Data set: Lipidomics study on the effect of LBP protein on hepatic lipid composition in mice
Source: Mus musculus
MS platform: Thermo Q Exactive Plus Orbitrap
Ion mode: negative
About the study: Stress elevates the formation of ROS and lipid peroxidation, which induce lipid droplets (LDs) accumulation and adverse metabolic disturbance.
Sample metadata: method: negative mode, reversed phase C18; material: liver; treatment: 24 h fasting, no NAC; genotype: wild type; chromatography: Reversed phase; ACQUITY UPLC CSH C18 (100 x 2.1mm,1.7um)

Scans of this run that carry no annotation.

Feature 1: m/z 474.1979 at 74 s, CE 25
111.0806 | 999
226.8404 | 900
301.2245 | 832
168.0669 | 725
249.1859 | 552
198.0760 | 548
406.2713 | 419
347.0695 | 391
155.8336 | 368

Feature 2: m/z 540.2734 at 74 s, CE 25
540.2676 | 999
343.2289 | 947
281.2264 | 449
214.0480 | 330
325.2149 | 309
299.2393 | 270
193.1219 | 259
480.3107 | 246
255.2335 | 234
109.0646 | 215
230.1928 | 195
281.8848 | 193
168.0550 | 180
323.2061 | 175

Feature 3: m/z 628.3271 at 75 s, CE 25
568.3022 | 999
301.2375 | 562
104.0374 | 461
229.0837 | 459
383.6983 | 428
281.2254 | 420
99.1098 | 413
144.9270 | 398

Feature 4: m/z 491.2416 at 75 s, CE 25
407.2803 | 999
491.2416 | 583

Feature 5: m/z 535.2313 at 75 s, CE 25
228.2479 | 999
489.3167 | 784
115.9196 | 543
401.8864 | 435
216.0201 | 373

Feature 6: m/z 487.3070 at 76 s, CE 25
487.3027 | 999
425.3068 | 194
301.2248 | 130
407.2964 | 69
369.6825 | 66
207.0720 | 57
168.0692 | 54

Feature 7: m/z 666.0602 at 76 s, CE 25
666.0603 | 999
166.5099 | 11
636.0615 | 6

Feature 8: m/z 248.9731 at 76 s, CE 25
248.9728 | 999
112.9843 | 13
228.1605 | 6
151.0256 | 5

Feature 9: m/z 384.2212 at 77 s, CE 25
384.2215 | 999
98.2776 | 17
99.9247 | 17
152.2642 | 13
229.4329 | 12
101.3838 | 12
106.1368 | 11
129.6185 | 11
77.5767 | 11
108.3462 | 10

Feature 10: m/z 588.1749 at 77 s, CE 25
301.2154 | 999
115.9197 | 975
158.9747 | 604
95.0841 | 429
326.3493 | 406
192.8540 | 372
148.0646 | 341
230.0227 | 337
347.0720 | 333
224.1414 | 327
254.1588 | 309

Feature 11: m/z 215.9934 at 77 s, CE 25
215.9933 | 999
148.0428 | 34
144.0080 | 23

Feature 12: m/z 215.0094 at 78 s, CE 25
215.0093 | 999
215.1273 | 11
214.9598 | 8
215.0483 | 6
215.0574 | 6

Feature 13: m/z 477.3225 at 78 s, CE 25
228.1901 | 999
301.2250 | 970
477.3295 | 724
233.9444 | 534

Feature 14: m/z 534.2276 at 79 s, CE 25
115.9196 | 999
158.9749 | 751
249.1858 | 616
301.2309 | 441
488.3066 | 292
519.7882 | 254
485.7532 | 249
329.3656 | 230

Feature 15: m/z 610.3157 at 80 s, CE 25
550.2936 | 999
281.2274 | 971
325.2177 | 644
301.2127 | 147
242.0799 | 145
227.1812 | 143
110.9457 | 113
517.2690 | 102
259.2553 | 96
156.8525 | 92
168.0670 | 92
247.2409 | 85

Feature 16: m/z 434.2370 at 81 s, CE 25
434.2368 | 999
228.9141 | 15
387.1906 | 9

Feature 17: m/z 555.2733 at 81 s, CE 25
327.2325 | 999
555.2758 | 589
283.2436 | 380
152.9956 | 190
301.2042 | 106
552.4252 | 85
301.2383 | 85
273.9460 | 74
264.7925 | 71
475.4694 | 68

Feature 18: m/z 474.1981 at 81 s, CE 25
168.0659 | 999
132.0483 | 971
228.0286 | 912
301.2310 | 868
228.0068 | 571
111.0806 | 563
110.9505 | 547
263.8378 | 542
205.1406 | 507
113.0447 | 453

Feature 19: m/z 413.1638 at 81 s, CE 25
413.1633 | 999
116.9274 | 859
377.1451 | 528
115.9199 | 434
99.9248 | 175
168.0907 | 172
185.8396 | 169
274.0273 | 160
301.1844 | 149
339.0501 | 140

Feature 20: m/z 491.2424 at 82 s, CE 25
407.2800 | 999
491.2406 | 477
301.2338 | 115
158.9739 | 91
160.9027 | 65

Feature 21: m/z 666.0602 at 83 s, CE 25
666.0599 | 999
166.5095 | 12

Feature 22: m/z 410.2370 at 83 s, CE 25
410.2370 | 999
99.9247 | 13
174.9539 | 6

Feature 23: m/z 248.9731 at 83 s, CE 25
248.9729 | 999
112.9848 | 13
151.0252 | 13

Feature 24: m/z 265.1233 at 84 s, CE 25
265.1229 | 999
96.9590 | 70
112.9848 | 54
247.1124 | 19
230.0331 | 11
261.1959 | 9

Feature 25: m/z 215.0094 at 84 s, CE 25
215.0093 | 999
215.1281 | 10
214.9608 | 8
215.0587 | 6
215.1647 | 6
215.0480 | 6
214.9702 | 5

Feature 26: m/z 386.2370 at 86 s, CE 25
386.2369 | 999
386.3554 | 7

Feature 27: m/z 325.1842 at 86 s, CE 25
325.1839 | 999
230.7832 | 9
281.2278 | 7
273.2737 | 6

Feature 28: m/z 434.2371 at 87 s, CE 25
434.2369 | 999
227.9134 | 14
301.2286 | 11
315.8849 | 9
353.9940 | 7

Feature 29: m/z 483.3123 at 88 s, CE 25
483.3122 | 999
151.0865 | 17
116.1242 | 17
250.8304 | 17
110.9462 | 17
168.0626 | 15

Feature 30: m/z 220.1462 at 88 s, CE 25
220.1472 | 999
197.2454 | 103
148.0432 | 97

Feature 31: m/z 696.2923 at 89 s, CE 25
128.9587 | 999
552.3101 | 719
327.2329 | 585
283.2445 | 187
227.2883 | 59

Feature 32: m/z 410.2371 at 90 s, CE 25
410.2372 | 999
301.2130 | 5

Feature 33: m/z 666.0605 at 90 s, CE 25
666.0607 | 999
301.2217 | 11
304.6665 | 5

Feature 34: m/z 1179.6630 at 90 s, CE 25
552.3100 | 999
327.2329 | 664
283.2431 | 191
242.0797 | 48
612.3308 | 47

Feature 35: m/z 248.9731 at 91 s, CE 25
248.9731 | 999
151.0256 | 7

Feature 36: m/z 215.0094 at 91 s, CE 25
215.0093 | 999
215.1648 | 18
215.1282 | 14
215.0584 | 8
214.9609 | 7
215.0483 | 5
214.9703 | 5

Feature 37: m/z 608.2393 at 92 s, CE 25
327.2327 | 999
524.2794 | 486
279.2331 | 466
196.0379 | 378
283.2419 | 344
476.2773 | 199
297.9997 | 148
301.2219 | 108
447.1605 | 106
152.9947 | 95
279.9898 | 94
268.0592 | 92
144.9072 | 77
187.9780 | 73

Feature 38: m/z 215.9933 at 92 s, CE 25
215.9930 | 999
144.0084 | 21

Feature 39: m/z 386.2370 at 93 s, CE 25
386.2371 | 999

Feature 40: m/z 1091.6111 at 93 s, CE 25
327.2328 | 999
524.2781 | 791
283.2430 | 330
214.0482 | 84
229.1958 | 44

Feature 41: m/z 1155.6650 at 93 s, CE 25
552.3099 | 999
528.3096 | 980
303.2328 | 952
327.2329 | 659
283.2433 | 197
242.0795 | 81
612.3329 | 65
588.3265 | 59

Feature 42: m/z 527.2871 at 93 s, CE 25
330.2424 | 999
328.2365 | 870
527.2872 | 673
329.2394 | 653
284.2469 | 516
286.2532 | 281
285.2492 | 246
327.2329 | 229
283.2427 | 166
216.0530 | 106
227.1122 | 74
230.1990 | 68
214.0482 | 60
229.1956 | 55

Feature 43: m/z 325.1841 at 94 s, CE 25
325.1840 | 999
281.2281 | 11
81.2942 | 11

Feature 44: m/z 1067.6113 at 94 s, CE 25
327.2328 | 999
524.2781 | 905
303.2327 | 371
283.2429 | 330
500.2785 | 209
214.0479 | 95
229.1962 | 44
196.0374 | 44

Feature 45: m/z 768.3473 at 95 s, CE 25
327.2330 | 999
524.2786 | 647
283.2433 | 268
214.0484 | 69
301.2411 | 51
301.2016 | 48
229.1967 | 47
327.2773 | 46

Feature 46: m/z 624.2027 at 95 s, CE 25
152.9950 | 999
624.2008 | 859
279.9687 | 606
606.1929 | 523
196.8941 | 449
588.1827 | 367
78.9579 | 356
179.8917 | 351
205.9306 | 276
141.9594 | 259
235.9177 | 231
222.9332 | 221
277.9530 | 202
564.1556 | 193

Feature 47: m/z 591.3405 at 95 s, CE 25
304.2364 | 999
531.3181 | 834
305.2390 | 646
306.2432 | 603
303.2330 | 342
529.3116 | 135
530.3199 | 78
228.0446 | 73
301.2344 | 63
259.2423 | 58
75.9708 | 49
303.7086 | 47
260.2468 | 46
161.1882 | 44

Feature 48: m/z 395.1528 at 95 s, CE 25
395.1531 | 999
377.1423 | 548
116.9277 | 313
115.9196 | 304
391.1230 | 147
99.9249 | 124
373.1117 | 100
320.0722 | 55
100.9323 | 46
219.0235 | 31
110.9528 | 29
273.3434 | 28
211.8978 | 24
240.1100 | 24

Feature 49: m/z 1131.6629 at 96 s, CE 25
552.3101 | 999
504.3098 | 902
279.2329 | 838
528.3097 | 633
327.2330 | 545
303.2328 | 543
283.2433 | 160
242.0800 | 83
564.3317 | 67
612.3281 | 59
224.0698 | 41

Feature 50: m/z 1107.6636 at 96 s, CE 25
528.3096 | 999
504.3098 | 945
279.2329 | 861
303.2329 | 834
564.3325 | 87
242.0806 | 79
588.3317 | 67

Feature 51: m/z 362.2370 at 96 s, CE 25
362.2372 | 999
202.9282 | 7
344.2287 | 7

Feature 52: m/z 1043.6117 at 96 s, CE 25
327.2328 | 999
524.2781 | 969
303.2328 | 429
283.2430 | 339
500.2782 | 227
214.0482 | 98
196.0374 | 54
229.1961 | 47

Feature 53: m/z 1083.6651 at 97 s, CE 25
504.3098 | 999
279.2329 | 891
564.3309 | 91

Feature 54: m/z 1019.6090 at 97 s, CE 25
303.2328 | 999
500.2784 | 538
279.2328 | 74
259.2430 | 50
214.0481 | 43

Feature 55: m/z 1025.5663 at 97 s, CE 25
303.2329 | 999
327.2328 | 680
524.2783 | 620
500.2782 | 444
283.2430 | 214
214.0480 | 87
259.2421 | 45
196.0374 | 41

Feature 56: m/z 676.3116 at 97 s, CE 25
327.2332 | 999
524.2796 | 546
283.2441 | 312
301.2148 | 164
214.0484 | 129

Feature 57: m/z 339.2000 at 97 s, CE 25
339.2000 | 999
227.0259 | 14
75.0075 | 12
301.2241 | 10
293.2117 | 10
144.8934 | 6

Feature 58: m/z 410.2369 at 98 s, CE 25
410.2372 | 999
110.9427 | 15
75.5633 | 13
98.2742 | 13

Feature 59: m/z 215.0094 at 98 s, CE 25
215.0094 | 999
215.1277 | 11
215.1647 | 9
214.9611 | 8
215.0579 | 7
214.9702 | 6
215.0483 | 5

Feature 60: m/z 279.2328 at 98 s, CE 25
279.2328 | 999
110.9419 | 5

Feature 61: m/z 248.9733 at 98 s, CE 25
248.9731 | 999
151.0250 | 18
227.0615 | 6

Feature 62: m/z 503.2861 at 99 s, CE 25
304.2364 | 999
306.2423 | 962
305.2394 | 718
503.2867 | 421
278.2201 | 252
303.2324 | 211
279.2321 | 152
277.2180 | 105
260.2457 | 81
216.0522 | 60
230.0904 | 46
304.2770 | 42
277.1239 | 41

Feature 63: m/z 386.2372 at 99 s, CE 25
386.2371 | 999
301.2198 | 8
227.2694 | 5

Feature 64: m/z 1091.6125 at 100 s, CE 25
524.2783 | 999
327.2328 | 981
283.2432 | 345
214.0486 | 63
196.0387 | 53
229.1975 | 47

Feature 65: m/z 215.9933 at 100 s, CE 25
215.9930 | 999
144.0081 | 26

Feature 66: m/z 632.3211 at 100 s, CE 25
303.2327 | 999
632.3210 | 659
500.2781 | 543
112.9846 | 253
268.0590 | 188
196.0374 | 134
152.9950 | 128
259.2435 | 51
542.2880 | 48
214.0482 | 40

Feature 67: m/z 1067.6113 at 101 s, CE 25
524.2781 | 999
327.2328 | 939
303.2328 | 916
500.2784 | 549
283.2430 | 289
214.0474 | 104
196.0381 | 81
229.1960 | 44

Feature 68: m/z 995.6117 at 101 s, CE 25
279.2328 | 999
476.2781 | 589

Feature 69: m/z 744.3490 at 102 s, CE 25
303.2329 | 999
500.2784 | 572
301.2235 | 55
214.0479 | 43

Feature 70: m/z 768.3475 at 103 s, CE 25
327.2328 | 999
524.2792 | 842
283.2434 | 294
301.2127 | 192
214.0479 | 101
196.0387 | 65
525.5378 | 54
376.7404 | 51
216.8320 | 51
125.1470 | 47

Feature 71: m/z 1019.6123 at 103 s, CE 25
303.2328 | 999
500.2783 | 646
279.2328 | 165
476.2788 | 98
259.2428 | 54
214.0482 | 44

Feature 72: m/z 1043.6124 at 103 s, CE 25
524.2781 | 999
327.2328 | 846
303.2327 | 560
500.2787 | 375
283.2430 | 291
279.2332 | 184
476.2781 | 111
214.0481 | 90
196.0376 | 88

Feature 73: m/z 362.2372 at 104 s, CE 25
362.2369 | 999
202.9279 | 14
90.5566 | 10
301.2150 | 10

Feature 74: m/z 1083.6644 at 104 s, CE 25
504.3097 | 999
279.2328 | 755
564.3307 | 79

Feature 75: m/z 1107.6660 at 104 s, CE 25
504.3097 | 999
528.3098 | 939
303.2328 | 833
279.2328 | 738
242.0798 | 81
564.3352 | 59
588.3300 | 46
259.2440 | 46

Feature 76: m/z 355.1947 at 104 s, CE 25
355.1953 | 999
311.0270 | 13
339.0559 | 11
216.2605 | 9
219.8253 | 9

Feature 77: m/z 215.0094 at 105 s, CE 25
215.0094 | 999
215.1270 | 10
215.0580 | 8
215.0486 | 6
214.9607 | 6
214.9707 | 5

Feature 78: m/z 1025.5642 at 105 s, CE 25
303.2328 | 999
524.2786 | 677
327.2328 | 668
500.2773 | 529
283.2434 | 209
214.0478 | 81
301.2207 | 72
196.0374 | 70
259.2434 | 48

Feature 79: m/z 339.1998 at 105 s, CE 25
339.1997 | 999
149.0170 | 6
281.2458 | 6

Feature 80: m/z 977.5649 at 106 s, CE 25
303.2331 | 999
279.2331 | 817
500.2787 | 623
476.2785 | 520
214.0478 | 63
196.0372 | 52

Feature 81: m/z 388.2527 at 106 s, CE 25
388.2527 | 999
97.0604 | 9

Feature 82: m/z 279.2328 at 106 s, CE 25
279.2328 | 999
243.0625 | 9

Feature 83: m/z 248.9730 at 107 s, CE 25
248.9730 | 999
151.0254 | 6

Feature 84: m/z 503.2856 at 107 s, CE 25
306.2504 | 999
305.2443 | 370
304.2362 | 345
503.2903 | 270
303.2332 | 77

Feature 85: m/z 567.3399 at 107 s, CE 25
507.3178 | 999
280.2358 | 800
281.2394 | 574
282.2418 | 412
279.2328 | 398
506.3164 | 175
505.3123 | 148
301.2192 | 57
225.0724 | 55
294.3388 | 52
305.9095 | 52

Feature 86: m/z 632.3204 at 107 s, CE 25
303.2329 | 999
632.3214 | 603
500.2787 | 543
112.9846 | 287
152.9950 | 157
268.0588 | 154
196.0372 | 126
259.2421 | 50
542.2889 | 48

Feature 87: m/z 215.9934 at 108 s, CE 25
215.9931 | 999
144.0081 | 19

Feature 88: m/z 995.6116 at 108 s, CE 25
279.2329 | 999
476.2779 | 703
303.2334 | 85
500.2797 | 57

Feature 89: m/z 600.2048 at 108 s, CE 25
600.1975 | 999
152.9947 | 682
279.9686 | 402
303.2326 | 369
78.9576 | 348
196.8941 | 338
141.9594 | 320
564.1790 | 261
179.8914 | 254
301.2299 | 253
229.1933 | 246
582.2000 | 235
222.9351 | 208
351.9710 | 197

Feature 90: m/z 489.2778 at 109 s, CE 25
283.1104 | 999
489.2738 | 73

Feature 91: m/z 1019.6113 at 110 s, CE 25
303.2327 | 999
500.2780 | 806
279.2328 | 274
476.2786 | 201
524.2791 | 151
327.2339 | 112
196.0375 | 66
301.2417 | 60
214.0469 | 56
301.2025 | 55
